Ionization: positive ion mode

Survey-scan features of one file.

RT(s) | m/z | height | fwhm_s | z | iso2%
960 | 353.287 | 8.4e1 | 11 | - | -
960 | 655.541 | 7.9e1 | 7 | - | -
960 | 667.539 | 7.5e1 | 5 | - | -
960 | 470.460 | 6.9e1 | 6 | - | -
960 | 647.613 | 5.4e1 | 5 | - | -
960 | 383.320 | 4.7e1 | 5 | - | -
961 | 459.354 | 1.4e2 | 29 | - | -
961 | 494.450 | 1.3e2 | 7 | - | -
961 | 546.484 | 1.3e2 | 13 | - | -
961 | 585.484 | 1.1e2 | 17 | - | -
961 | 567.549 | 1.1e2 | 6 | - | -
961 | 512.510 | 9.7e1 | 23 | - | -
961 | 511.491 | 9.2e1 | 3 | - | -
961 | 365.286 | 8.1e1 | 18 | - | -
961 | 683.570 | 6.1e1 | 6 | - | -
961 | 217.104 | 4.9e1 | 12 | - | -
961 | 395.332 | 4.4e1 | 10 | - | -
961 | 543.447 | 1.3e2 | 15 | - | -
961 | 499.391 | 1.1e2 | 10 | - | -
961 | 629.525 | 1.1e2 | 12 | - | -
961 | 464.395 | 9.7e1 | 15 | - | -
961 | 579.562 | 9.6e1 | 3 | - | -
961 | 427.378 | 8.1e1 | 3 | - | -
961 | 394.343 | 6.5e1 | 8 | - | -
962 | 594.589 | 1.3e2 | 10 | - | -
962 | 702.536 | 1.2e2 | 56 | - | -
962 | 492.435 | 1.2e2 | 31 | - | -
962 | 582.576 | 1.1e2 | 5 | - | -
962 | 450.387 | 9.2e1 | 12 | - | -
962 | 640.550 | 6.6e1 | 8 | - | -
962 | 658.619 | 6.5e1 | 8 | - | -
962 | 102.086 | 5.9e1 | 9 | - | -
962 | 745.575 | 4.3e1 | 6 | - | -
962 | 571.470 | 1.5e2 | 19 | - | -
962 | 498.395 | 1.2e2 | 22 | - | -
962 | 659.527 | 1.2e2 | 7 | - | -
962 | 646.613 | 9.6e1 | 7 | - | -
962 | 539.524 | 9.1e1 | 5 | - | -
962 | 228.195 | 8.5e1 | 7 | - | -
962 | 668.582 | 7.3e1 | 4 | - | -
962 | 652.664 | 6.4e1 | 6 | - | -
962 | 286.299 | 5.5e1 | 4 | - | -
962 | 583.594 | 4.8e1 | 9 | - | -
962 | 381.324 | 3.8e1 | 8 | - | -
963 | 622.613 | 1.2e2 | 45 | - | -
963 | 530.447 | 1.1e2 | 5 | - | -
963 | 443.331 | 9.1e1 | 5 | - | -
963 | 514.427 | 8.8e1 | 3 | - | -
963 | 488.389 | 8.2e1 | 5 | - | -
963 | 659.512 | 8.1e1 | 7 | - | -
963 | 389.283 | 7.0e1 | 14 | - | -
963 | 186.978 | 5.8e1 | 7 | - | -
963 | 774.587 | 4.5e1 | 6 | - | -
963 | 366.230 | 4.1e1 | 6 | - | -
963 | 680.561 | 4.0e1 | 5 | - | -
963 | 739.604 | 3.9e1 | 4 | - | -
963 | 586.491 | 1.6e2 | 6 | - | -
963 | 527.428 | 1.4e2 | 12 | - | -
963 | 438.380 | 1.2e2 | 24 | - | -
963 | 613.509 | 1.2e2 | 23 | - | -
963 | 593.583 | 1.2e2 | 4 | - | -
963 | 516.426 | 9.0e1 | 8 | - | -
963 | 664.658 | 7.5e1 | 6 | - | -
963 | 460.364 | 7.2e1 | 7 | - | -
963 | 649.625 | 5.6e1 | 7 | - | -
963 | 182.961 | 4.7e1 | 6 | - | -
963 | 406.336 | 4.1e1 | 5 | - | -
963 | 183.137 | 3.8e1 | 3 | - | -
963 | 718.696 | 3.7e1 | 10 | - | -
964 | 573.474 | 1.6e2 | 5 | - | -
964 | 606.581 | 1.5e2 | 36 | - | -
964 | 464.403 | 1.0e2 | 8 | - | -
964 | 644.497 | 9.4e1 | 7 | - | -
964 | 419.336 | 8.5e1 | 5 | - | -
964 | 655.557 | 8.0e1 | 4 | - | -
964 | 275.270 | 5.3e1 | 5 | - | -
964 | 403.291 | 4.9e1 | 6 | - | -
964 | 141.981 | 4.9e1 | 3 | - | -
964 | 417.320 | 4.6e1 | 6 | - | -
964 | 604.563 | 1.5e2 | 25 | - | -
964 | 463.387 | 1.5e2 | 3 | - | -
964 | 700.579 | 1.1e2 | 4 | - | -
964 | 627.531 | 9.7e1 | 4 | - | -
964 | 448.366 | 9.5e1 | 8 | - | -
964 | 681.442 | 9.3e1 | 5 | - | -
964 | 630.574 | 9.0e1 | 3 | - | -
964 | 200.162 | 8.4e1 | 7 | - | -
964 | 431.326 | 6.5e1 | 5 | - | -
964 | 747.563 | 6.5e1 | 9 | - | -
964 | 352.303 | 5.7e1 | 10 | - | -
964 | 761.577 | 5.2e1 | 4 | - | -
964 | 834.620 | 4.0e1 | 5 | - | -
965 | 542.437 | 1.4e2 | 9 | - | -
965 | 618.575 | 1.3e2 | 8 | - | -
965 | 598.508 | 1.2e2 | 21 | - | -
965 | 551.521 | 1.2e2 | 5 | - | -
965 | 436.371 | 1.1e2 | 39 | - | -
965 | 490.419 | 1.0e2 | 5 | - | -
965 | 616.469 | 9.7e1 | 10 | - | -
965 | 597.493 | 9.6e1 | 8 | - | -
